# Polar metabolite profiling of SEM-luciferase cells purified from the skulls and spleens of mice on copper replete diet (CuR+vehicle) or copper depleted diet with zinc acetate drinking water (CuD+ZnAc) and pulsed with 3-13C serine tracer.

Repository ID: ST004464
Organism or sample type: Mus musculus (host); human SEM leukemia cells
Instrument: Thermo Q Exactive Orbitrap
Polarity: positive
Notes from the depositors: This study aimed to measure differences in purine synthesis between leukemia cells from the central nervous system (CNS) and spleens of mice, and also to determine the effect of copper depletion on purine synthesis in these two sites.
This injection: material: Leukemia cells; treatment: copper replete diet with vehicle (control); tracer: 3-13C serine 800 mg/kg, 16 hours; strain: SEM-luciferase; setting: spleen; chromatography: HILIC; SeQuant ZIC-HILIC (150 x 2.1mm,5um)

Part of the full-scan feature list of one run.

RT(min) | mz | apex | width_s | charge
8.88 | 198.084 | 2.0e6 | 14 | -
8.90 | 176.102 | 1.4e8 | 15 | 1
8.90 | 134.044 | 9.0e7 | 13 | 1
8.90 | 113.070 | 7.0e6 | 11 | 1
8.90 | 630.049 | 2.5e6 | 13 | 1
8.90 | 115.086 | 2.2e6 | 15 | -
8.92 | 159.076 | 1.1e8 | 15 | 1
8.92 | 90.055 | 2.4e6 | 50 | -
8.94 | 688.101 | 2.4e7 | 15 | 1
8.94 | 505.000 | 2.7e6 | 14 | -
8.94 | 837.118 | 2.4e6 | 14 | 1
8.94 | 680.131 | 2.0e6 | 13 | 1
8.94 | 347.001 | 1.9e6 | 14 | -
8.94 | 83.060 | 1.8e6 | 143 | -
8.96 | 508.038 | 1.5e7 | 16 | -
8.96 | 505.069 | 2.2e6 | 10 | -
8.98 | 345.993 | 2.8e6 | 16 | -
9.00 | 298.085 | 6.6e6 | 30 | -
9.00 | 98.984 | 4.9e6 | 6 | -
9.02 | 505.039 | 4.6e8 | 16 | 1
9.02 | 527.017 | 1.3e7 | 19 | 1
9.02 | 118.086 | 8.8e6 | 9 | -
9.02 | 306.063 | 5.2e6 | 15 | 1
9.02 | 509.042 | 2.1e6 | 16 | -
9.07 | 859.044 | 2.7e6 | 11 | 1
9.07 | 306.047 | 1.8e6 | 14 | -
9.09 | 102.127 | 6.8e6 | 10 | -
9.09 | 184.065 | 2.4e6 | 21 | -
9.09 | 345.018 | 2.2e6 | 9 | -
9.11 | 173.020 | 2.9e7 | 13 | 1
9.11 | 98.984 | 8.1e6 | 11 | -
9.11 | 358.990 | 7.5e6 | 14 | 1
9.11 | 140.010 | 4.6e6 | 15 | -
9.11 | 195.002 | 3.1e6 | 14 | -
9.11 | 526.991 | 2.6e6 | 9 | 1
9.11 | 448.022 | 2.5e6 | 14 | -
9.13 | 354.995 | 2.0e7 | 14 | 1
9.13 | 315.068 | 1.3e7 | 16 | 1
9.13 | 336.126 | 2.0e6 | 14 | 1
9.17 | 250.086 | 2.7e6 | 17 | 1
